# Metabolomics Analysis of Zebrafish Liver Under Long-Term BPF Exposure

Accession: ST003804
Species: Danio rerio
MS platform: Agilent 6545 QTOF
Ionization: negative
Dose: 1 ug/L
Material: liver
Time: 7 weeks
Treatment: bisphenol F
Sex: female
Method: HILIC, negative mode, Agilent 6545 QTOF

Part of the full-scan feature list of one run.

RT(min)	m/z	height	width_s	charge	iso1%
0.22	119.0	1.1e4	8	-	-
0.37	119.0	1.1e4	6	-	-
0.53	119.0	1.1e4	12	-	-
0.63	311.1	7.3e2	7	-	-
0.63	143.1	5.3e2	9	-	-
0.65	75.0	4.9e2	32	-	-
0.71	84.0	8.6e2	26	-	-
0.73	166.1	2.6e3	22	-	-
0.73	89.0	7.9e2	17	-	-
0.75	104.0	1.7e3	19	-	-
0.75	154.9	5.6e2	14	-	-
0.76	95.0	1.4e4	67	1	6
0.76	173.0	2.9e3	16	-	-
0.76	87.0	5.2e2	32	-	-
0.78	115.1	6.7e2	31	-	-
0.80	83.0	5.7e2	17	-	-
0.81	208.9	7.3e2	15	-	-
0.81	169.1	6.7e2	16	-	-
0.81	121.0	4.8e2	32	-	-
0.83	336.9	1.1e3	15	-	-
0.83	77.0	8.8e2	30	-	-
0.83	171.0	7.2e2	17	-	-
0.85	250.0	6.8e2	26	-	-
0.88	683.3	2.0e3	4	-	-
0.88	143.1	4.7e2	11	-	-
0.90	509.3	9.9e4	5	1	21
0.90	495.3	1.1e3	5	-	-
0.91	865.5	7.2e4	6	1	42
0.91	525.3	1.6e3	6	1	35
0.91	507.3	1.2e3	6	-	-
0.91	465.3	9.8e2	5	-	-
0.91	795.5	8.0e2	5	-	-
0.91	489.3	5.9e2	7	-	-
0.91	815.5	5.2e2	4	-	-
0.93	473.3	6.0e3	7	1	25
0.93	325.2	4.4e3	7	-	-
0.93	265.1	2.9e3	7	1	15
0.93	339.2	2.7e3	7	1	20
0.93	841.5	1.3e3	5	-	-
0.93	747.5	1.1e3	5	-	-
0.93	330.2	1.1e3	3	-	-
0.93	769.5	1.0e3	6	-	-
0.93	279.2	9.4e2	6	-	-
0.93	773.5	8.8e2	5	-	-
0.93	590.4	8.7e2	6	-	-
0.93	793.5	6.5e2	6	-	-
0.93	535.3	6.3e2	6	-	-
0.93	381.3	5.8e2	4	-	-
0.93	481.3	5.5e2	5	-	-
0.95	281.2	5.1e4	3	-	-
0.95	301.2	2.9e4	3	-	-
0.95	311.2	5.2e3	7	1	18
0.95	321.2	3.2e3	7	1	19
0.95	434.2	1.9e3	8	-	-
0.95	297.2	1.8e3	8	-	-
0.95	497.3	9.2e2	8	-	-
0.95	388.2	7.3e2	9	-	-
0.95	745.5	4.8e2	4	-	-
0.96	229.1	2.6e4	5	1	9
0.96	605.4	6.4e3	5	1	35
0.96	309.3	5.1e3	4	1	19
0.96	719.5	1.7e3	5	1	41
0.96	337.3	1.7e3	8	-	-
0.96	527.3	1.7e3	5	-	-
0.96	362.2	1.7e3	7	1	21
0.96	408.2	1.3e3	7	-	-
0.96	386.2	1.0e3	7	-	-
0.96	591.4	7.6e2	7	-	-
0.96	524.3	4.8e2	5	-	-
0.98	327.2	3.0e5	6	1	10
0.98	281.3	1.6e5	6	1	13
0.98	301.2	1.0e5	5	1	14
0.98	883.5	2.4e4	5	1	38
0.98	513.3	2.0e4	7	1	24
0.98	885.6	1.4e4	5	1	33
0.98	881.5	1.4e4	5	1	40
0.98	834.5	1.1e4	6	1	40
0.98	284.3	8.1e3	4	1	18
0.98	806.5	4.5e3	5	1	37
0.98	305.2	2.7e3	7	1	21
0.98	909.6	2.0e3	6	1	52
0.98	331.3	2.0e3	7	1	24
0.98	307.3	1.9e3	8	1	23
0.98	269.2	1.7e3	3	1	17
0.98	275.2	1.7e3	4	-	-
0.98	907.5	1.3e3	5	1	52
0.98	355.3	1.2e3	7	-	-
0.98	879.5	1.1e3	5	1	63
0.98	357.3	1.0e3	4	-	-
0.98	832.5	9.4e2	6	1	58
0.98	305.2	9.3e2	7	-	-
0.98	315.2	6.9e2	6	-	-
0.98	295.2	6.3e2	6	-	-
0.98	349.3	6.2e2	5	-	-
0.98	325.2	6.1e2	8	-	-
0.98	271.2	5.2e2	5	-	-
1.00	279.2	1.9e5	7	1	13
1.00	249.0	4.5e4	28	-	-
1.00	277.2	8.9e3	7	1	17
1.00	855.5	2.7e3	6	1	44
